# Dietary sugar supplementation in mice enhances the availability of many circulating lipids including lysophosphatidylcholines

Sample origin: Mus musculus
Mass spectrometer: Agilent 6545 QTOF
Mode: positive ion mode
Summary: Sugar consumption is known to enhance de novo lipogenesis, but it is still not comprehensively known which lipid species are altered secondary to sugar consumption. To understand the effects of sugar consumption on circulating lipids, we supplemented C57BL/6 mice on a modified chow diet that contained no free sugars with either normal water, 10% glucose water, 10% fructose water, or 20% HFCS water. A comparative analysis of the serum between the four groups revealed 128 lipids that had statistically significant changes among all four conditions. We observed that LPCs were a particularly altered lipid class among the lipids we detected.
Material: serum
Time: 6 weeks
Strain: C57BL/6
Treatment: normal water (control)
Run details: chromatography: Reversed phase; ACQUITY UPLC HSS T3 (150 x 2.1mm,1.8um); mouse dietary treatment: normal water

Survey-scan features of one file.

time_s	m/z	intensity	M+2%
42	412.9	2.8e2	-
43	487.4	2.9e2	-
43	1452.7	2.9e2	-
44	566.8	3.4e2	-
44	529.4	3.3e2	-
49	760.5	3.2e2	-
51	412.9	3.8e2	-
53	1254.7	2.8e2	-
55	848.5	2.9e2	-
56	440.9	3.8e2	-
56	242.9	3.6e2	-
56	282.3	4.1e2	-
65	760.5	3.0e2	-
67	515.4	5.8e2	-
68	1254.7	2.8e2	-
69	716.4	4.9e2	-
70	880.8	3.0e2	-
71	610.8	3.0e2	-
71	440.9	4.3e2	-
71	1452.7	2.8e2	-
73	390.9	3.7e2	-
73	487.4	3.4e2	-
74	848.5	2.9e2	-
76	1101.3	3.9e2	-
77	1171.3	1.9e3	19
77	385.3	1.7e3	-
77	768.5	1.1e3	-
77	243.2	1.1e3	-
77	362.8	6.4e2	-
77	363.3	5.9e2	-
77	1501.2	4.0e2	-
77	322.1	7.6e2	-
77	345.2	4.2e2	-
78	361.3	1.5e3	-
78	1153.4	5.0e2	-
78	565.3	3.7e2	-
78	163.1	3.3e2	-
78	995.3	2.0e3	-
78	1100.3	9.5e2	-
78	325.1	6.7e2	-
78	1347.2	4.7e2	-
79	206.1	6.8e2	-
79	892.5	3.0e2	-
79	198.1	6.7e2	-
79	209.1	5.7e2	-
79	212.1	5.2e2	-
79	716.4	3.0e2	-
79	848.5	2.9e2	-
80	248.1	1.8e3	-
80	208.1	1.0e3	-
80	171.1	9.9e2	-
80	153.1	9.6e2	-
80	290.2	6.7e2	-
80	233.1	6.1e2	-
80	264.2	5.7e2	-
80	173.1	5.1e2	-
80	213.1	4.7e2	-
80	232.1	4.0e2	-
80	185.1	1.9e3	20
80	229.2	1.2e3	-
80	182.1	1.1e3	-
80	156.1	8.5e2	-
80	168.1	8.1e2	-
80	182.1	7.6e2	-
80	249.2	7.0e2	-
80	199.1	6.4e2	-
80	197.1	6.3e2	-
80	178.1	5.4e2	-
80	210.1	5.4e2	-
80	267.1	5.4e2	-
80	193.1	5.3e2	-
80	242.2	5.0e2	-
80	265.0	4.3e2	-
81	167.1	1.4e3	-
81	241.2	1.1e3	-
81	207.1	9.0e2	-
81	200.1	8.8e2	-
81	169.1	6.7e2	-
81	178.1	5.5e2	-
81	233.1	4.9e2	-
81	201.1	4.9e2	-
81	224.1	4.6e2	-
81	234.1	4.5e2	-
81	221.1	4.5e2	-
81	236.1	4.0e2	-
81	156.1	3.8e2	-
81	228.1	3.7e2	-
81	321.2	3.5e2	-
81	577.4	3.4e2	-
81	269.2	3.1e2	-
81	244.1	2.9e2	-
81	404.2	1.8e3	-
81	154.1	1.8e3	-
81	208.1	1.5e3	-
81	219.1	1.3e3	-
81	235.2	1.1e3	-
81	302.2	9.7e2	-
81	196.1	9.2e2	-
81	153.1	9.1e2	-
81	170.1	8.6e2	-
81	239.2	8.5e2	-
81	189.1	7.6e2	-
81	221.1	7.3e2	-
81	210.2	7.1e2	-
81	175.1	6.9e2	-
81	188.1	6.7e2	-
81	251.1	6.6e2	-
81	199.1	5.9e2	-
81	360.2	5.3e2	-
81	235.1	5.3e2	-
81	252.2	5.2e2	-
81	222.1	5.0e2	-
81	445.3	4.4e2	-
81	227.1	4.2e2	-
81	279.1	4.1e2	-
81	223.1	4.0e2	-
81	211.1	3.3e2	-
81	562.3	3.0e2	-
82	433.3	1.5e3	-
82	218.1	1.4e3	-
82	152.1	1.2e3	-
82	179.1	1.2e3	-
82	165.1	1.2e3	-
82	169.1	1.2e3	-
82	232.2	1.1e3	-
82	181.1	1.1e3	-
82	249.2	1.1e3	-
82	599.4	9.4e2	-
82	262.2	9.4e2	-
82	446.3	9.2e2	-
82	174.1	8.8e2	-
82	300.2	8.4e2	-
82	297.1	8.3e2	-
82	622.4	7.6e2	-
82	169.1	7.3e2	-
82	216.2	7.0e2	-
82	262.2	6.7e2	-
82	222.1	6.3e2	-
82	190.1	5.8e2	-
82	157.1	5.8e2	-
82	237.1	5.7e2	-
82	178.1	5.4e2	-
82	172.1	5.2e2	-
82	309.2	5.1e2	-
82	200.1	4.9e2	-
82	189.1	4.8e2	-
82	238.2	4.8e2	-
82	237.1	4.7e2	-
82	250.2	4.6e2	-
82	318.2	4.1e2	-
82	828.5	3.8e2	-
82	234.2	3.7e2	-
82	392.8	3.7e2	-
82	316.2	3.5e2	-
82	639.4	3.3e2	-
82	710.4	3.3e2	-
82	150.1	3.2e2	-
82	263.2	3.0e2	-
82	363.2	2.0e3	-
82	696.4	1.6e3	-
82	151.1	1.6e3	-
82	235.2	1.3e3	-
82	407.2	1.2e3	-
82	156.1	1.2e3	-
82	183.1	9.6e2	-
82	550.3	9.3e2	-
82	209.1	9.2e2	-
82	198.1	8.9e2	-
82	578.3	8.8e2	-
82	197.1	8.2e2	-
82	203.0	7.9e2	-
82	223.1	7.6e2	-
82	220.1	6.1e2	-
82	539.3	5.9e2	-
82	212.1	5.8e2	-
82	489.3	5.7e2	-
82	547.3	5.4e2	-
82	253.2	5.2e2	-
82	421.2	5.1e2	-
82	190.1	5.0e2	-
82	187.1	4.9e2	-
82	225.1	4.6e2	-
82	504.3	4.2e2	-
82	255.1	4.2e2	-
82	511.3	4.2e2	-
82	214.1	4.1e2	-
82	213.1	4.0e2	-
82	224.1	3.9e2	-
82	256.2	3.8e2	-
82	401.3	3.8e2	-
82	244.1	3.6e2	-
82	157.1	3.6e2	-
82	254.2	3.5e2	-
82	298.2	3.1e2	-
82	268.2	3.1e2	-
82	872.5	2.9e2	-
83	231.1	1.8e3	-
83	153.1	1.7e3	-
83	217.1	1.6e3	-
83	150.1	1.3e3	-
83	740.5	9.7e2	-
83	534.3	9.3e2	-
83	451.2	8.6e2	-
83	155.2	8.0e2	-
83	201.1	6.5e2	-
83	555.3	6.2e2	-
83	666.4	5.6e2	-
83	253.1	5.5e2	-
83	167.1	5.1e2	-
83	197.2	5.1e2	-
83	298.1	5.1e2	-
83	682.4	4.7e2	-
83	384.2	4.6e2	-
83	191.1	4.6e2	-
83	266.2	4.4e2	-
83	295.2	4.2e2	-
83	207.2	4.0e2	-
83	217.2	3.5e2	-
83	200.1	3.5e2	-
83	184.1	3.4e2	-
83	218.1	1.1e3	-
83	490.3	9.6e2	-
83	226.1	7.7e2	-
83	184.1	6.6e2	-
83	638.4	6.2e2	-
83	341.1	6.0e2	-
83	187.1	5.0e2	-
83	627.3	4.3e2	-
83	423.3	4.2e2	-
83	227.2	3.7e2	-
83	209.2	3.3e2	-
84	166.1	1.8e3	-
84	459.3	1.5e3	-
84	160.1	1.5e3	-
84	191.0	1.3e3	-
84	242.1	1.1e3	-
84	402.2	8.9e2	-
84	503.3	8.8e2	-
84	594.4	8.2e2	-
84	165.1	7.6e2	-
84	176.1	7.1e2	-
84	181.2	7.0e2	-
84	784.5	5.6e2	-
84	434.3	5.1e2	-
84	189.1	4.9e2	-
84	201.2	4.8e2	-
84	348.1	4.5e2	-
84	296.2	4.4e2	-
84	726.4	3.8e2	-
84	225.1	3.8e2	-
84	745.4	3.6e2	-
84	242.2	3.5e2	-
84	533.3	3.4e2	-
84	275.1	1.8e3	-
84	180.1	8.6e2	-
84	495.2	8.0e2	-
84	219.1	8.0e2	-
84	358.2	6.4e2	-
84	168.1	5.9e2	-
84	314.2	5.9e2	-
84	583.3	5.6e2	-
84	406.2	5.6e2	-
84	340.2	5.4e2	-
84	429.2	4.9e2	-
84	213.2	3.5e2	-
84	643.4	3.4e2	-
84	230.2	3.2e2	-
84	591.4	3.1e2	-
85	613.3	1.8e3	-
85	423.2	1.3e3	-
85	195.2	1.2e3	-
85	318.2	1.1e3	-
85	511.3	9.4e2	-
85	701.4	9.4e2	-
85	206.2	4.8e2	-
85	425.2	3.6e2	-
85	498.9	2.8e2	-
85	345.2	1.7e3	-
85	227.0	1.7e3	-
85	657.4	1.4e3	-
85	467.2	1.1e3	-
85	506.3	1.1e3	-
85	183.1	1.0e3	-
85	220.1	9.6e2	-
85	362.2	8.8e2	-
85	176.1	7.9e2	-
85	151.1	6.7e2	-
85	198.2	4.7e2	-
85	156.1	4.4e2	-
86	230.1	1.4e3	-
86	462.3	1.1e3	-
86	363.2	1.1e3	-
86	188.1	8.3e2	-
86	385.3	8.0e2	-
86	430.9	5.1e2	-
86	304.2	4.3e2	-
86	566.4	3.9e2	-
86	428.2	3.0e2	-
86	384.8	1.9e3	-
86	379.2	1.6e3	-
86	155.1	6.6e2	-
86	768.5	5.0e2	-
86	252.1	4.7e2	-
86	716.4	2.9e2	-
87	335.2	2.0e3	-
87	291.1	1.9e3	-
87	216.1	1.9e3	-
87	453.2	1.6e3	-
87	245.1	1.5e3	-
87	418.3	9.9e2	-
87	374.2	9.8e2	-
87	156.1	8.9e2	-
87	156.0	7.8e2	-
87	170.1	7.1e2	-
87	578.4	6.3e2	-
87	541.3	6.1e2	-
87	211.1	5.9e2	-
87	179.1	4.1e2	-
87	585.3	3.7e2	-
87	760.5	3.3e2	-
87	155.1	1.7e3	-
87	236.2	1.3e3	-
87	490.3	1.2e3	-
87	497.2	1.1e3	-
87	385.3	9.1e2	-
87	247.1	7.3e2	-
87	271.0	7.1e2	-
87	150.1	6.8e2	-
87	363.2	6.7e2	-
87	230.2	4.9e2	-
87	273.1	4.6e2	-
87	265.2	4.3e2	-
87	622.4	2.9e2	-
88	190.1	1.9e3	-
88	245.1	1.7e3	-
88	446.3	1.3e3	-
88	172.1	1.1e3	-
88	289.1	1.1e3	-
88	275.1	9.6e2	-
88	181.0	7.1e2	-
88	240.1	6.2e2	-
88	287.0	5.5e2	-
88	518.3	4.4e2	-
88	804.5	3.2e2	-
88	548.3	2.8e2	-
88	402.3	1.7e3	-
88	319.2	1.0e3	-
88	170.1	8.3e2	-
88	231.1	7.9e2	-
88	534.3	7.0e2	-
88	333.1	6.7e2	-
88	474.3	6.5e2	-
88	347.2	6.1e2	-
88	186.1	5.3e2	-
88	184.2	4.8e2	-
88	377.2	3.9e2	-
89	297.2	1.0e3	-
89	386.2	8.4e2	-
89	233.2	6.8e2	-
89	220.1	5.9e2	-
89	267.1	5.1e2	-
89	342.2	5.1e2	-
89	460.3	4.1e2	-
89	358.2	1.8e3	-
89	289.2	9.1e2	-
89	303.1	8.6e2	-
89	246.1	5.6e2	-
90	314.2	9.4e2	-
90	264.9	8.6e2	-
90	203.1	1.1e3	-
90	354.9	3.1e2	-
91	242.9	1.1e3	-
91	160.2	8.9e2	-
91	462.8	6.7e2	-
91	333.2	3.2e2	-
91	253.2	9.2e2	-
91	330.2	6.8e2	-
91	236.2	5.0e2	-
91	391.8	4.9e2	-
91	416.3	4.3e2	-
91	660.8	4.0e2	-
92	211.2	3.5e2	-
92	513.4	1.8e3	-
92	153.1	1.4e3	-
92	300.7	8.4e2	-
92	181.1	7.7e2	-
92	188.2	7.5e2	-
92	250.2	6.1e2	-
92	434.8	6.1e2	-
92	416.3	6.0e2	-
92	312.2	6.0e2	-
92	488.3	5.8e2	-
92	186.2	5.6e2	-
92	155.1	5.1e2	-
92	474.3	4.4e2	-
92	303.1	3.2e2	-
93	400.3	9.6e2	-
93	1051.7	9.0e2	-
93	250.2	8.1e2	-
93	444.3	8.0e2	-
